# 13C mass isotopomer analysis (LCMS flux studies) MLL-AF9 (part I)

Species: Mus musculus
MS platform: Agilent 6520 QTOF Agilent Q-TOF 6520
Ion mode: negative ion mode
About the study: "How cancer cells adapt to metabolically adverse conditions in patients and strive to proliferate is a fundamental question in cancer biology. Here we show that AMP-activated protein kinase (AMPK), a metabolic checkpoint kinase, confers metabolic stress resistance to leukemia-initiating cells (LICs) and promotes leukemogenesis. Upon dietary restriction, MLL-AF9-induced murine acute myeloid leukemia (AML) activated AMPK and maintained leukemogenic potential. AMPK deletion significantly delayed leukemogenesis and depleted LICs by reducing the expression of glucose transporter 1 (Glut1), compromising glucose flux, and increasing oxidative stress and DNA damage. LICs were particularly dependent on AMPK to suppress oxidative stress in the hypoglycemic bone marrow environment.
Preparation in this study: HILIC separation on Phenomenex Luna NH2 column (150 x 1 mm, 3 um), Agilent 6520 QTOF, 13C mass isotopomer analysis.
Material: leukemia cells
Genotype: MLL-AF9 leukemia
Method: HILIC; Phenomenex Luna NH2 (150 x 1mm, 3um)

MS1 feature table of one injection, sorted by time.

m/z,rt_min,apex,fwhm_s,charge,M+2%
865.577,5.36,1.8e3,44,-,-
377.085,5.38,1.4e3,65,-,-
227.200,5.38,1.3e3,26,-,-
477.370,5.39,6.0e3,46,1,-
115.075,5.39,4.2e3,23,-,-
369.235,5.39,1.7e3,6,-,-
829.285,5.39,1.5e3,286,-,-
820.603,5.39,1.5e3,15,-,-
638.209,5.41,2.0e3,113,1,-
887.580,5.41,1.6e3,26,-,-
345.095,5.41,1.3e3,17,-,-
598.479,5.43,5.6e3,51,-,-
586.341,5.43,2.0e3,39,1,-
217.030,5.44,3.6e3,29,-,-
744.553,5.44,2.2e3,23,-,-
466.157,5.44,1.5e3,22,-,-
795.507,5.46,3.0e3,46,-,-
848.645,5.46,1.3e3,12,-,-
407.162,5.48,1.3e3,23,-,-
826.561,5.49,3.1e3,68,-,-
718.433,5.49,2.0e3,8,-,-
445.131,5.49,2.0e3,22,-,-
744.545,5.51,2.5e3,16,-,-
399.049,5.51,1.8e3,15,-,-
689.557,5.53,2.6e3,58,-,-
801.558,5.53,2.2e3,73,-,-
515.281,5.53,1.3e3,33,-,-
872.549,5.54,2.2e3,34,-,-
825.565,5.54,1.2e3,13,-,-
548.466,5.56,2.5e3,53,-,-
819.621,5.56,1.5e3,28,-,-
844.552,5.58,5.5e3,102,-,-
821.556,5.58,1.9e3,25,-,-
793.549,5.58,1.5e3,22,-,-
391.285,5.59,1.3e3,12,-,-
698.567,5.61,1.6e3,54,-,-
831.285,5.61,1.4e3,91,-,-
697.502,5.61,1.3e3,36,-,-
546.463,5.63,3.9e3,62,-,-
705.992,5.63,2.9e3,6,-,-
997.017,5.63,2.3e3,7,-,-
599.481,5.63,2.1e3,23,-,-
827.571,5.63,1.7e3,31,-,-
729.557,5.63,1.4e3,93,1,-
855.976,5.63,1.3e3,9,-,-
242.176,5.64,2.3e3,26,-,-
673.483,5.64,1.5e3,65,-,-
695.501,5.66,2.3e3,46,-,-
522.112,5.66,1.8e3,11,-,-
802.554,5.68,5.5e3,64,1,-
821.543,5.68,1.9e3,10,-,-
261.057,5.68,1.3e3,36,-,-
871.549,5.69,4.9e3,57,-,-
810.527,5.69,1.3e3,20,-,-
642.589,5.69,1.3e3,27,-,-
657.576,5.71,3.1e3,181,-,-
846.619,5.71,2.8e3,53,1,-
690.532,5.73,1.7e3,17,-,-
848.633,5.73,1.5e3,50,-,-
718.526,5.73,1.3e3,7,-,-
712.492,5.74,1.7e3,98,-,-
703.539,5.76,1.3e3,82,-,-
685.602,5.81,2.7e3,198,-,-
590.491,5.81,1.6e3,11,-,-
130.086,5.81,1.3e3,6,-,-
718.446,5.83,1.9e3,10,-,-
820.620,5.84,1.5e3,7,-,-
828.557,5.84,1.3e3,4,-,-
808.511,5.86,3.3e3,16,-,-
804.553,5.86,2.8e3,53,1,-
824.543,5.86,1.7e3,12,-,-
558.465,5.88,4.8e3,54,-,-
845.558,5.89,4.5e3,97,-,-
846.608,5.89,2.7e3,9,-,-
115.073,5.91,3.8e3,41,-,-
765.554,5.91,3.2e3,71,-,-
707.525,5.93,1.5e3,50,-,-
345.091,5.93,1.4e3,19,-,-
702.548,5.94,2.3e3,47,1,-
716.519,5.96,4.6e3,54,-,-
744.539,5.96,3.1e3,30,-,-
821.553,5.96,1.7e3,11,-,-
671.620,5.96,1.4e3,161,-,-
867.581,5.96,1.3e3,4,-,-
872.561,5.98,1.6e3,54,-,-
754.566,5.98,1.4e3,38,-,-
517.148,5.99,1.4e3,187,-,-
673.481,5.99,1.3e3,22,-,-
733.545,6.01,3.0e3,42,-,-
717.522,6.01,2.3e3,41,1,-
771.529,6.01,1.9e3,73,-,-
690.526,6.01,1.8e3,13,-,-
445.129,6.01,1.7e3,64,-,-
744.550,6.03,2.9e3,31,-,-
74.025,6.03,1.5e3,26,-,-
502.099,6.03,1.4e3,94,-,-
841.574,6.04,3.8e3,60,-,-
559.468,6.04,2.1e3,53,-,-
673.487,6.04,1.6e3,16,-,-
388.827,6.04,1.5e3,41,-,-
827.572,6.04,1.4e3,16,-,-
770.524,6.08,4.4e3,64,-,-
847.545,6.08,1.9e3,14,-,-
669.607,6.08,1.7e3,154,-,-
743.540,6.13,4.4e3,123,-,-
826.556,6.13,2.4e3,26,-,-
746.548,6.13,2.3e3,39,-,-
590.483,6.13,2.0e3,60,-,-
690.517,6.13,1.6e3,6,-,-
648.470,6.13,1.4e3,47,-,-
658.576,6.14,3.5e3,185,-,-
670.618,6.14,2.9e3,136,-,-
698.573,6.16,1.5e3,31,-,-
772.540,6.16,1.4e3,60,-,-
690.530,6.16,1.4e3,5,-,-
745.562,6.18,2.0e3,56,-,-
623.493,6.21,1.2e3,8,-,-
390.827,6.23,1.4e3,71,-,-
611.490,6.24,1.4e3,19,-,-
824.480,6.26,2.0e3,6,-,-
828.560,6.26,1.2e3,11,-,-
866.586,6.31,2.6e3,72,-,-
588.477,6.31,2.5e3,85,-,-
242.176,6.33,2.3e3,29,-,-
327.031,6.33,2.1e3,72,-,-
610.487,6.38,3.0e3,42,-,-
687.583,6.38,1.4e3,18,-,-
589.479,6.38,1.3e3,45,-,-
798.542,6.39,1.2e3,14,-,-
705.990,6.41,1.6e3,13,-,-
850.497,6.44,2.2e3,16,-,-
611.490,6.44,1.3e3,34,-,-
424.790,6.46,1.5e3,30,-,-
390.170,6.48,1.3e3,24,-,-
424.791,6.48,1.2e3,70,-,-
128.034,6.51,2.7e3,54,-,-
131.053,6.53,3.5e3,48,-,-
845.567,6.53,2.8e3,7,-,-
277.118,6.53,2.0e3,21,-,-
846.632,6.53,1.9e3,4,-,-
717.528,6.53,1.3e3,27,-,-
304.052,6.54,3.0e3,49,-,-
826.546,6.54,2.3e3,10,-,-
824.482,6.54,1.9e3,9,-,-
345.098,6.56,1.6e3,14,-,-
293.168,6.56,1.3e3,13,-,-
305.049,6.58,5.3e3,47,1,-
852.511,6.61,1.7e3,20,-,-
466.169,6.63,3.2e3,49,-,-
270.083,6.64,4.8e3,48,-,-
599.231,6.69,5.2e3,95,-,-
943.507,6.69,1.5e3,43,1,-
846.622,6.71,1.9e3,9,-,-
176.043,6.71,1.5e3,84,-,-
467.168,6.71,1.4e3,30,-,-
598.501,6.71,1.3e3,47,-,-
199.169,6.71,1.3e3,23,-,-
172.096,6.73,3.3e3,13,-,-
600.234,6.74,3.0e3,87,-,-
852.498,6.76,2.0e3,14,-,-
407.157,6.78,2.4e3,42,-,-
850.494,6.81,2.6e3,45,-,-
158.081,6.81,1.7e3,35,-,-
797.540,6.81,1.5e3,65,-,-
872.555,6.81,1.3e3,15,-,-
235.109,6.83,2.3e3,13,-,-
285.098,6.84,6.1e3,97,1,-
622.494,6.84,1.3e3,33,-,-
121.029,6.86,2.4e3,35,-,-
345.102,6.86,2.1e3,37,-,-
852.517,6.86,1.9e3,8,-,-
197.081,6.86,1.3e3,12,-,-
359.116,6.88,3.3e3,89,-,-
525.142,6.88,1.8e3,70,-,-
850.593,6.88,1.5e3,29,1,-
265.119,6.88,1.4e3,14,-,-
406.158,6.89,5.7e3,90,-,-
235.180,6.89,2.6e3,68,-,-
389.305,6.89,1.7e3,85,1,-
395.092,6.89,1.6e3,88,-,-
762.520,6.91,1.9e3,14,-,-
293.159,6.91,1.4e3,6,-,-
796.539,6.93,4.6e3,75,-,-
826.556,6.93,2.3e3,26,-,-
391.288,6.93,1.9e3,101,1,-
272.097,6.94,1.5e3,54,-,-
223.028,6.94,1.3e3,34,-,-
388.826,6.96,1.4e3,69,-,-
146.080,6.96,1.4e3,43,-,-
601.231,6.96,1.3e3,80,-,-
827.559,6.98,1.5e3,22,-,-
522.107,6.98,1.4e3,11,-,-
177.023,6.99,3.5e3,9,-,-
850.586,6.99,1.4e3,10,-,-
321.074,7.01,2.8e3,97,-,-
762.528,7.03,1.7e3,12,-,-
687.610,7.03,1.2e3,38,-,-
479.173,7.04,2.6e3,83,-,-
293.156,7.04,2.0e3,13,-,-
445.130,7.04,2.0e3,171,-,-
804.547,7.04,1.4e3,21,-,-
846.615,7.06,2.1e3,30,-,-
293.150,7.06,1.9e3,11,-,-
852.524,7.06,1.6e3,11,-,-
693.323,7.08,2.4e3,12,-,-
827.574,7.08,1.6e3,5,-,-
395.095,7.08,1.3e3,7,-,-
748.550,7.08,1.3e3,9,-,-
687.597,7.08,1.3e3,32,-,-
466.170,7.09,3.1e3,26,-,-
289.057,7.09,1.7e3,10,-,-
227.200,7.09,1.3e3,123,-,-
241.117,7.13,2.7e3,16,-,-
168.040,7.13,2.0e3,33,-,-
821.553,7.14,3.7e3,126,-,-
243.082,7.14,3.0e3,45,-,-
800.546,7.14,1.6e3,129,-,-
390.825,7.14,1.5e3,64,-,-
201.121,7.14,1.4e3,16,-,-
826.571,7.18,2.7e3,13,-,-
855.556,7.19,2.6e3,34,-,-
265.121,7.23,1.9e3,14,-,-
407.160,7.23,1.8e3,11,-,-
846.624,7.26,2.3e3,10,-,-
183.962,7.26,2.1e3,38,-,-
196.027,7.26,1.8e3,20,-,-
560.471,7.28,2.6e3,62,-,-
748.542,7.28,1.7e3,77,-,-
856.559,7.28,1.4e3,36,-,-
251.105,7.28,1.3e3,11,-,-
439.067,7.29,1.5e3,39,-,-
345.097,7.29,1.5e3,6,-,-
678.449,7.29,1.3e3,9,-,-
515.150,7.31,2.5e3,220,1,-
289.056,7.33,1.6e3,15,-,-
558.465,7.34,4.0e3,57,1,-
221.091,7.34,2.0e3,34,-,-
528.106,7.34,2.0e3,29,-,-
847.545,7.36,1.7e3,28,-,-
261.054,7.36,1.3e3,7,-,-
806.503,7.38,3.7e3,37,-,-
638.208,7.38,2.3e3,111,-,-
852.584,7.38,1.3e3,5,-,-
907.585,7.41,5.7e3,33,1,-
383.110,7.41,3.5e3,28,-,-
506.123,7.41,3.3e3,19,1,21
653.117,7.41,2.0e3,24,-,-
272.004,7.41,2.0e3,12,-,-
832.517,7.41,1.4e3,36,-,-
824.580,7.41,1.3e3,39,-,-
845.571,7.43,2.1e3,12,-,-
537.507,7.43,1.5e3,27,-,-
660.558,7.43,1.4e3,10,-,-
1131.600,7.44,1.5e3,16,-,-
382.112,7.46,4.7e3,31,-,-
501.068,7.46,3.9e3,8,-,-
756.153,7.46,3.7e3,17,1,28
771.061,7.46,2.3e3,14,1,-
523.029,7.46,1.5e3,15,-,-
749.081,7.48,6.0e3,13,1,40
846.636,7.48,2.6e3,66,-,-
251.020,7.48,2.3e3,20,-,-
598.521,7.48,2.2e3,25,-,-
522.107,7.48,1.9e3,29,-,-
646.046,7.48,1.7e3,14,-,-
778.137,7.48,1.4e3,25,-,-
822.582,7.48,1.3e3,11,-,-
896.075,7.48,1.3e3,15,-,-
521.032,7.49,6.1e3,17,-,-
624.065,7.49,5.5e3,13,1,28
874.096,7.51,3.2e3,12,1,40
1006.584,7.51,2.5e3,25,1,34
881.169,7.51,2.4e3,13,1,33
537.005,7.51,2.1e3,17,-,-
620.476,7.51,1.3e3,26,1,-
79.957,7.53,4.1e3,25,-,-
273.000,7.53,2.3e3,26,-,-
374.037,7.53,2.2e3,14,-,-
807.508,7.53,2.1e3,45,-,-
250.026,7.53,1.8e3,8,-,-
745.568,7.53,1.5e3,51,-,-
286.976,7.54,5.2e3,24,-,-
272.006,7.54,1.6e3,23,-,-
345.096,7.54,1.6e3,10,-,-
815.555,7.59,2.0e3,31,-,-
597.528,7.61,4.9e3,89,-,-
391.287,7.61,1.3e3,12,-,-
841.572,7.63,3.0e3,30,-,-
890.603,7.63,1.7e3,39,-,-
891.590,7.64,4.3e3,27,1,31
502.098,7.64,1.4e3,13,-,-
267.073,7.64,1.3e3,39,-,-
181.965,7.66,4.5e3,41,-,-
867.586,7.66,1.3e3,31,-,-
187.106,7.68,3.4e3,39,-,-
675.476,7.68,2.4e3,23,-,-
345.089,7.68,1.7e3,14,-,-
677.538,7.68,1.7e3,27,-,-
728.542,7.69,2.0e3,44,-,-
869.577,7.69,1.3e3,23,1,-
368.242,7.69,1.3e3,9,-,-
536.503,7.71,3.5e3,86,-,-
847.614,7.71,2.0e3,9,-,-
868.589,7.71,1.3e3,68,-,-
763.518,7.71,1.3e3,44,-,-
231.134,7.73,1.8e3,49,-,-
231.132,7.76,1.6e3,14,-,-
701.515,7.78,1.3e3,16,-,-
827.596,7.79,2.7e3,103,-,-
132.012,7.83,2.4e3,27,-,-
599.500,7.84,6.1e3,110,-,-
187.108,7.86,4.2e3,19,-,-
873.449,7.88,2.3e3,34,1,-
522.109,7.88,2.0e3,44,-,-
890.594,7.88,1.4e3,6,-,-
683.581,7.89,1.5e3,21,-,-
826.592,7.91,4.9e3,109,-,-
844.587,7.91,2.9e3,78,-,-
762.514,7.91,2.3e3,97,-,-
788.529,7.91,1.7e3,43,-,-
788.528,7.93,1.5e3,67,-,-
208.934,7.94,2.0e3,30,-,-
729.543,7.94,1.3e3,60,-,-
756.524,7.96,1.6e3,28,-,-
189.033,7.98,1.2e3,25,-,-
659.542,7.99,4.3e3,96,-,-
727.529,7.99,2.7e3,60,-,-
232.924,7.99,1.9e3,32,-,-
586.526,8.01,2.5e3,90,-,-
852.600,8.01,2.2e3,46,-,-
831.573,8.01,2.0e3,68,-,-
631.506,8.01,1.3e3,66,-,-
274.052,8.01,1.3e3,7,-,-
687.601,8.01,1.2e3,36,-,-
864.563,8.03,4.2e3,136,-,-
718.456,8.03,2.2e3,32,1,-
674.485,8.03,1.8e3,53,-,-
619.434,8.04,2.7e3,61,-,-
660.548,8.04,2.1e3,87,-,-
666.597,8.04,2.0e3,238,-,-
503.097,8.04,1.8e3,47,-,-
443.234,8.04,1.6e3,27,-,-
911.564,8.06,5.0e3,137,1,-
675.475,8.06,2.5e3,52,-,-
579.081,8.08,2.2e3,11,-,-
258.920,8.08,2.1e3,33,-,-
723.505,8.08,1.7e3,17,-,-
368.245,8.08,1.6e3,47,-,-
720.490,8.08,1.6e3,38,-,-
849.643,8.08,1.6e3,27,-,-
865.565,8.08,1.4e3,73,-,-
646.458,8.08,1.2e3,38,-,-
673.481,8.09,3.8e3,54,-,-
251.103,8.09,3.5e3,32,1,-
584.517,8.09,3.2e3,97,1,-
648.475,8.09,2.7e3,56,-,-
172.957,8.09,2.1e3,45,-,-
808.518,8.11,4.4e3,39,-,-
838.546,8.11,3.2e3,63,-,-
345.090,8.11,1.8e3,27,-,-
842.578,8.11,1.7e3,33,-,-
913.571,8.11,1.3e3,78,-,-
830.572,8.13,4.4e3,89,-,-
283.263,8.13,4.3e3,76,1,-
806.552,8.13,2.9e3,15,-,-
848.641,8.13,2.4e3,38,-,-
261.056,8.13,2.2e3,33,-,-
585.520,8.13,1.6e3,99,-,-
293.173,8.13,1.3e3,5,-,-
661.535,8.14,2.1e3,76,-,-
796.907,8.14,1.3e3,23,-,-
647.464,8.16,5.7e3,62,-,-
755.539,8.16,2.9e3,77,-,-
822.569,8.16,2.0e3,43,1,41
796.541,8.16,1.6e3,40,1,-
702.540,8.16,1.6e3,68,-,-
272.980,8.16,1.3e3,32,-,-
581.508,8.18,5.6e3,93,-,-
872.576,8.18,3.3e3,57,-,-
119.042,8.18,2.5e3,13,-,-
270.975,8.18,2.4e3,39,-,-
173.092,8.19,1.7e3,31,-,-
581.073,8.19,1.3e3,25,-,-
620.468,8.19,1.3e3,22,-,-
797.911,8.19,1.2e3,25,-,-
829.586,8.21,4.8e3,140,-,-
249.030,8.21,4.5e3,19,-,-
812.538,8.21,2.9e3,94,1,25
801.564,8.21,2.8e3,152,-,-
847.626,8.21,2.6e3,48,1,61
645.450,8.21,2.0e3,55,-,-
874.580,8.21,1.9e3,11,-,-
839.548,8.21,1.5e3,71,-,-
154.946,8.21,1.3e3,40,-,-
871.572,8.23,4.8e3,162,-,-
633.516,8.23,1.8e3,11,-,-
734.514,8.23,1.8e3,19,-,-
208.932,8.23,1.4e3,7,-,-
329.091,8.23,1.3e3,54,-,-
634.523,8.24,4.6e3,28,-,-
